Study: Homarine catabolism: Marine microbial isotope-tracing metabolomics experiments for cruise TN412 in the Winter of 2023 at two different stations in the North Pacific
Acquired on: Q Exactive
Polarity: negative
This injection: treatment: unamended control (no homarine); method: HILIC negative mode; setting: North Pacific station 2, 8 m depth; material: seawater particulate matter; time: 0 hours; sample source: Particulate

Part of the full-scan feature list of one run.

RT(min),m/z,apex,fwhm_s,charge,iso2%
0.77,132.056,1.2e6,5,-,-
0.77,105.045,7.8e5,8,-,-
0.77,121.051,7.1e5,8,-,-
0.77,107.043,6.3e5,5,-,-
0.77,133.051,5.7e5,8,-,-
0.77,136.051,5.5e5,8,-,-
0.79,81.045,1.1e6,11,-,-
0.79,66.009,7.0e5,6,-,-
1.00,61.987,1.8e6,12,-,-
1.04,107.043,6.7e5,13,-,-
1.09,61.987,1.8e6,6,-,-
1.18,61.987,1.8e6,4,-,-
1.25,61.987,2.0e6,6,-,-
1.27,106.040,1.5e7,8,1,-
1.27,83.024,3.5e6,4,-,-
1.27,109.040,2.3e6,4,1,-
1.27,91.029,2.2e6,8,-,-
1.27,65.013,1.8e6,4,-,-
1.27,82.040,1.7e6,4,-,-
1.27,92.024,1.2e6,4,1,10
1.27,81.045,1.2e6,13,-,-
1.27,105.045,1.1e6,12,-,-
1.27,120.056,1.0e6,8,-,-
1.27,130.040,7.7e5,8,1,-
1.27,68.013,7.7e5,5,-,-
1.27,82.029,6.6e5,5,-,-
1.27,148.051,6.2e5,4,-,-
1.27,123.055,6.0e5,8,-,-
1.27,163.062,5.9e5,4,-,-
1.27,111.055,5.7e5,4,-,-
1.27,150.066,5.6e5,5,-,-
1.27,110.035,5.4e5,4,-,-
1.28,133.051,6.5e5,4,-,-
1.28,171.067,5.3e5,4,-,-
1.33,80.011,1.2e6,30,-,-
1.40,107.035,5.5e6,4,1,-
1.40,61.987,3.0e6,7,-,-
1.40,132.056,2.2e6,4,-,-
1.40,121.051,1.7e6,4,-,-
1.40,145.051,1.7e6,4,1,-
1.40,124.051,1.1e6,4,-,-
1.40,118.040,1.0e6,4,-,-
1.40,131.035,1.0e6,4,-,-
1.40,134.035,9.9e5,4,-,-
1.40,66.009,9.7e5,4,-,-
1.40,135.067,7.1e5,4,-,-
1.40,122.035,7.0e5,4,-,-
1.40,175.062,6.3e5,4,-,-
1.46,61.987,1.9e6,4,-,-
1.55,223.020,8.1e5,7,-,-
1.57,107.036,8.3e5,6,-,-
1.65,157.123,1.3e6,6,1,-
1.69,61.987,2.0e6,10,-,-
1.81,159.084,1.0e6,8,1,-
1.84,82.040,1.1e6,15,-,-
1.86,61.987,2.0e6,4,-,-
1.91,132.056,1.2e6,12,-,-
1.91,120.056,9.0e5,14,-,-
1.94,61.987,1.9e6,5,-,-
1.98,207.012,3.1e6,6,1,5
2.03,107.035,3.0e6,5,1,-
2.03,61.987,2.1e6,6,-,-
2.03,121.051,1.0e6,5,-,-
2.03,107.043,6.5e5,6,-,-
2.03,66.009,5.4e5,6,-,-
2.06,94.979,7.3e5,124,-,-
2.13,61.987,2.0e6,19,-,-
2.13,132.056,9.0e5,8,-,-
2.24,91.021,5.1e6,5,-,-
2.24,94.979,7.7e5,13,-,-
2.24,74.990,5.6e5,5,-,-
2.29,135.044,5.4e5,4,-,-
2.41,61.987,1.9e6,7,-,-
2.47,82.040,8.9e5,18,-,-
2.53,94.979,8.3e5,5,-,-
2.62,94.979,8.3e5,6,-,-
2.64,92.024,5.4e5,7,1,-
2.76,107.035,2.5e6,15,-,-
2.76,109.040,2.0e6,15,1,-
2.76,65.013,1.5e6,20,-,-
2.76,132.056,1.4e6,15,-,-
2.76,82.040,1.2e6,14,1,11
2.76,145.051,8.9e5,14,-,-
2.76,105.045,8.5e5,15,-,-
2.76,68.013,7.1e5,9,-,-
2.76,136.051,5.9e5,14,-,-
2.76,148.051,5.3e5,15,1,-
2.76,163.062,5.3e5,15,-,-
2.95,61.987,2.0e6,31,-,-
2.99,94.979,1.1e6,26,-,-
3.05,83.024,3.0e6,10,-,-
3.05,82.040,1.2e6,6,1,-
3.05,81.045,8.3e5,18,-,-
3.05,66.009,7.6e5,6,-,-
3.08,61.987,2.0e6,29,-,-
3.10,106.040,1.1e7,14,1,-
3.10,65.013,1.1e6,4,-,-
3.10,92.024,9.1e5,10,1,-
3.10,120.056,7.4e5,14,-,-
3.10,121.051,7.3e5,14,1,-
3.10,133.051,5.5e5,13,-,-
3.11,82.040,1.0e6,4,-,-
3.53,61.987,1.9e6,7,-,-
3.88,121.051,7.4e5,6,-,-
3.88,81.045,6.6e5,17,-,-
3.94,61.987,2.0e6,16,-,-
3.94,82.040,1.4e6,10,-,-
3.96,81.045,7.5e5,6,-,-
4.00,82.040,1.3e6,18,1,-
4.00,92.024,1.1e6,35,1,13
4.00,82.029,6.0e5,23,-,-
4.02,106.040,1.6e7,39,1,1
4.02,107.035,2.9e6,38,1,-
4.02,91.029,2.2e6,39,1,2
4.02,132.056,1.7e6,26,-,-
4.02,65.013,1.5e6,34,1,-
4.02,120.056,1.3e6,25,-,-
4.02,105.045,1.1e6,21,-,-
4.02,145.051,1.0e6,34,-,-
4.02,121.051,8.9e5,11,-,-
4.02,130.040,8.7e5,25,-,-
4.02,131.035,7.5e5,38,-,-
4.02,133.051,7.4e5,38,-,-
4.02,136.051,6.8e5,34,-,-
4.02,134.035,6.8e5,25,-,-
4.02,147.067,5.8e5,35,1,-
4.02,171.067,5.8e5,38,-,-
4.02,159.067,5.6e5,25,-,-
4.05,100.985,1.0e6,37,-,-
4.17,121.051,7.0e5,6,-,-
4.21,121.051,7.3e5,24,-,-
4.23,61.987,2.0e6,7,-,-
4.31,61.987,2.0e6,5,-,-
4.32,82.040,8.5e5,5,-,-
4.37,132.056,1.3e6,19,-,-
4.37,105.045,7.6e5,16,-,-
4.41,107.043,6.0e5,5,1,-
4.49,100.984,1.0e6,11,-,-
4.61,81.045,8.6e5,5,-,-
4.67,83.024,3.0e6,12,1,-
4.67,109.040,2.1e6,13,1,-
4.67,82.040,1.6e6,6,1,9
4.67,65.013,1.6e6,7,-,-
4.67,92.024,1.2e6,13,1,-
4.67,68.013,7.3e5,12,-,-
4.67,110.035,6.3e5,12,-,-
4.67,123.055,6.2e5,13,1,-
4.67,82.029,6.1e5,9,-,-
4.67,163.062,6.0e5,13,1,-
4.69,120.056,1.1e6,17,1,-
4.69,105.045,9.0e5,9,-,-
4.70,132.056,1.6e6,10,1,5
4.70,121.051,8.7e5,13,-,-
4.70,107.043,7.8e5,12,1,12
4.70,130.040,7.7e5,15,1,-
4.70,131.035,6.4e5,12,-,-
4.70,157.051,5.3e5,13,1,-
4.72,81.045,8.0e5,7,1,-
4.72,133.051,7.3e5,5,-,-
4.72,118.040,6.0e5,13,1,-
4.72,150.066,5.6e5,13,-,-
4.72,147.067,5.3e5,13,1,8
4.77,100.984,9.7e5,11,-,-
4.86,100.984,9.7e5,8,-,-
5.01,134.046,6.7e5,10,-,-
5.04,61.987,2.2e6,29,-,-
5.09,61.987,2.1e6,6,-,-
5.09,134.046,7.7e5,16,1,-
5.10,82.040,1.1e6,11,-,-
5.15,132.056,8.8e5,16,-,-
5.19,107.035,4.8e6,4,-,-
5.19,61.987,2.3e6,7,-,-
5.19,91.029,2.2e6,11,-,-
5.19,132.056,2.0e6,4,1,5
5.19,82.040,1.7e6,7,-,-
5.19,121.051,1.6e6,3,1,-
5.19,145.051,1.3e6,8,1,-
5.19,100.985,1.2e6,25,-,-
5.19,105.045,1.1e6,5,-,-
5.19,133.051,9.9e5,6,-,-
5.19,92.024,9.8e5,8,-,-
5.19,148.051,8.6e5,5,-,-
5.19,131.035,8.2e5,7,-,-
5.19,134.035,8.1e5,4,-,-
5.19,118.040,8.1e5,5,1,-
5.19,171.067,7.2e5,4,-,-
5.19,147.067,7.2e5,4,-,-
5.19,66.009,7.0e5,5,-,-
5.19,157.051,6.4e5,9,1,-
5.19,124.051,5.6e5,10,-,-
5.19,95.024,5.4e5,6,-,-
5.19,122.035,5.3e5,9,-,-
5.56,126.904,2.1e6,11,-,-
5.79,61.987,5.3e7,15,1,1
5.84,146.965,1.7e6,19,-,-
5.84,61.017,6.4e5,5,-,-
5.99,82.040,1.1e6,12,-,-
5.99,92.024,8.7e5,6,1,-
5.99,105.045,6.3e5,28,-,-
6.19,130.040,5.7e5,8,-,-
6.23,61.987,5.3e6,5,-,-
6.25,248.973,1.9e7,509,-,-
6.25,106.040,1.8e7,13,1,2
6.25,107.035,7.7e6,4,1,-
6.25,109.040,3.2e6,6,1,-
6.25,83.024,3.1e6,13,-,-
6.25,132.056,2.8e6,4,1,2
6.25,121.051,2.3e6,4,1,29
6.25,91.029,2.2e6,19,-,-
6.25,82.040,1.9e6,6,-,-
6.25,145.051,1.8e6,4,1,5
6.25,120.056,1.4e6,10,1,9
6.25,118.040,1.3e6,4,1,-
6.25,133.051,1.2e6,4,1,23
6.25,134.035,1.2e6,4,1,-
6.25,131.035,1.2e6,4,1,30
6.25,163.062,1.2e6,4,1,-
6.25,148.051,1.1e6,4,1,-
6.25,105.045,1.1e6,10,-,-
6.25,92.024,1.1e6,13,-,-
6.25,81.045,1.0e6,13,1,-
6.25,66.009,9.7e5,5,-,-
6.25,171.067,8.9e5,4,-,-
6.25,130.040,8.8e5,3,1,7
6.25,147.067,8.7e5,4,-,-
6.25,136.051,8.7e5,5,1,-
6.25,135.067,7.8e5,4,-,-
6.25,157.051,7.7e5,4,1,-
6.25,150.066,7.6e5,5,-,-
6.25,175.062,7.1e5,4,-,-
6.25,159.067,7.0e5,4,1,-
6.25,68.013,6.9e5,20,-,-
6.25,124.051,6.8e5,5,-,-
6.25,186.078,5.6e5,4,-,-
6.25,90.009,5.5e5,4,-,-
6.26,400.868,8.4e5,9,-,-
6.38,82.040,1.3e6,4,-,-
6.38,92.024,1.0e6,5,-,-
6.38,133.051,7.0e5,7,-,-
6.41,61.987,3.0e6,6,-,-
6.49,61.987,2.5e6,5,-,-
6.54,109.040,1.3e6,15,-,-
6.55,91.029,1.1e6,9,-,-
6.55,92.024,7.3e5,6,-,-
6.58,61.987,2.5e6,13,-,-
6.64,107.036,6.7e5,4,-,-
6.68,100.985,8.4e5,19,-,-
6.74,61.017,5.9e5,9,-,-
6.83,91.029,1.1e6,16,-,-
6.88,100.984,7.9e5,14,-,-
6.91,61.987,2.4e6,10,-,-
6.95,109.040,1.4e6,7,-,-
7.00,89.023,5.2e6,31,-,-
7.09,106.040,1.4e7,4,1,2
7.09,107.035,6.1e6,4,1,-
7.09,61.987,3.0e6,20,-,-
7.09,109.040,2.8e6,4,1,-
7.09,132.056,2.5e6,4,1,-
7.09,121.051,2.0e6,4,-,-
7.09,91.029,1.9e6,4,-,-
7.09,82.040,1.7e6,3,-,-
7.09,145.051,1.6e6,4,1,-
7.09,131.035,1.2e6,4,-,-
7.09,120.056,1.2e6,4,-,-
7.09,133.051,1.0e6,4,-,-
7.09,92.024,1.0e6,4,-,-
7.09,163.062,9.8e5,4,-,-
7.09,100.984,9.7e5,6,-,-
7.09,66.009,9.6e5,4,-,-
7.09,148.051,9.4e5,4,-,-
7.09,118.040,9.2e5,4,-,-
7.09,134.035,9.1e5,4,-,-
7.09,136.051,8.6e5,4,-,-
7.09,105.045,8.2e5,4,-,-
7.09,122.035,8.1e5,4,-,-
7.09,147.067,7.7e5,4,-,-
7.09,81.045,7.5e5,4,-,-
7.09,130.040,7.3e5,8,-,-
7.09,157.051,7.2e5,4,1,-
7.09,171.067,7.0e5,4,1,-
7.09,159.067,6.4e5,4,-,-
7.09,135.067,6.0e5,4,-,-
7.09,150.066,5.9e5,4,1,-
7.09,124.051,5.6e5,4,-,-
7.18,122.967,7.2e5,7,-,-
7.48,105.045,6.1e5,22,-,-
7.49,61.987,2.1e6,5,-,-
7.55,61.987,2.2e6,11,-,-
7.67,122.967,5.9e5,12,-,-
7.71,100.985,7.4e5,34,-,-
7.77,92.024,6.0e5,5,-,-
7.77,105.045,5.3e5,21,-,-
7.84,61.987,2.3e6,20,-,-
7.84,122.967,5.8e5,7,-,-
7.94,91.029,1.7e6,39,-,-
7.94,132.056,1.4e6,17,-,-
7.94,92.024,1.1e6,10,-,-
7.94,82.040,1.0e6,22,-,-
7.94,121.051,7.1e5,32,-,-
7.94,120.056,7.0e5,27,-,-
7.94,82.029,6.6e5,17,-,-
7.94,81.045,6.1e5,64,-,-
7.94,134.035,5.9e5,7,1,-
7.94,107.043,5.4e5,39,-,-
8.04,132.056,1.1e6,15,-,-
8.04,105.045,6.9e5,28,-,-
8.07,61.987,2.2e6,5,-,-
8.15,61.987,2.3e6,6,-,-
8.18,128.034,2.4e6,14,1,-
8.19,124.990,2.6e6,24,1,5
8.24,61.987,2.2e6,5,-,-
8.26,100.984,6.4e5,7,-,-
8.30,61.987,2.3e6,7,-,-
8.32,80.964,6.4e5,39,-,-
8.43,61.987,2.2e6,6,-,-
8.52,100.985,6.8e5,20,-,-
8.64,61.987,2.3e6,14,-,-
8.70,91.029,7.2e5,13,-,-
8.78,166.054,1.8e6,470,-,-
8.92,107.035,3.3e6,4,1,-
8.92,61.987,2.5e6,17,-,-
8.92,121.051,1.1e6,4,1,-
8.92,82.040,1.0e6,4,-,-
8.92,145.051,9.6e5,4,-,-
8.92,91.029,9.3e5,13,-,-
8.92,100.985,8.8e5,29,-,-
8.92,66.009,8.2e5,4,-,-
8.92,148.051,6.1e5,4,-,-
8.92,163.062,5.5e5,4,-,-
9.08,107.035,3.2e6,4,1,-
9.08,132.056,1.7e6,4,1,-
9.08,121.051,9.7e5,4,-,-
9.08,145.051,8.7e5,5,-,-
9.08,131.035,7.2e5,4,-,-
9.08,133.051,7.0e5,4,-,-
9.08,134.035,6.3e5,4,-,-
9.08,120.056,6.1e5,9,-,-
9.08,171.067,5.8e5,4,1,-
9.08,157.051,5.8e5,4,-,-
9.08,105.045,5.7e5,9,-,-
9.08,130.040,5.5e5,4,-,-
9.10,106.040,9.0e6,6,1,2
9.10,94.979,3.2e6,389,-,-
9.10,83.024,2.2e6,17,1,-
9.10,109.040,2.1e6,7,-,-
9.10,91.029,1.5e6,7,-,-
9.10,65.013,1.2e6,6,-,-
9.10,92.024,8.9e5,11,-,-
9.10,68.013,7.3e5,6,-,-
9.10,136.051,6.2e5,7,-,-
9.33,83.024,1.6e6,6,-,-
9.33,68.013,5.5e5,6,-,-
9.35,82.040,7.6e5,6,-,-
9.38,61.996,6.1e5,595,-,-
9.41,61.017,6.6e5,7,-,-
9.44,180.826,1.2e6,28,-,-
9.46,62.996,4.5e6,625,-,-
9.46,262.739,9.3e5,13,1,104
9.47,80.916,4.2e7,23,-,-
9.47,78.918,3.5e7,23,-,-
9.47,140.918,3.6e6,25,-,-
9.47,142.916,3.5e6,26,1,-
9.47,182.824,2.3e6,28,-,-
9.47,184.822,1.0e6,29,-,-
9.69,61.987,1.2e6,13,-,-
9.74,106.040,6.6e6,9,-,-
9.74,107.035,2.5e6,5,1,-
9.74,132.056,1.2e6,9,-,-
9.74,91.029,1.1e6,8,1,-
9.74,145.051,8.3e5,7,-,-
9.74,121.051,7.0e5,7,-,-
9.74,68.013,5.5e5,8,-,-
9.79,61.987,1.3e6,7,-,-
9.93,91.029,7.1e5,15,-,-
9.96,61.987,1.4e6,14,-,-
10.08,132.056,8.4e5,12,1,-
10.08,91.029,7.5e5,4,-,-
10.13,134.894,8.2e5,39,-,-
10.15,91.029,5.8e5,10,-,-
10.23,155.910,7.3e5,7,-,-
10.27,94.924,1.5e6,9,-,-
10.29,155.910,9.1e5,6,1,78
10.31,155.001,1.7e6,15,1,5
10.34,61.987,9.0e5,7,-,-
10.35,91.029,6.0e5,27,-,-
10.37,155.910,7.5e5,10,-,-
10.51,92.927,3.8e6,66,-,-
10.60,94.924,2.7e6,62,-,-
10.60,107.035,8.1e5,8,-,-
10.60,132.056,6.9e5,23,-,-
10.63,61.987,1.5e6,18,-,-
10.63,83.024,1.3e6,50,-,-
10.63,92.024,5.7e5,16,-,-
10.69,61.987,1.9e6,4,-,-
11.00,135.029,6.2e5,9,1,-
11.02,245.043,5.4e5,9,1,-
11.02,132.056,5.3e5,9,-,-
11.18,70.945,1.2e6,22,-,-
11.18,72.942,1.2e6,20,-,-
11.20,61.987,7.0e6,32,-,-
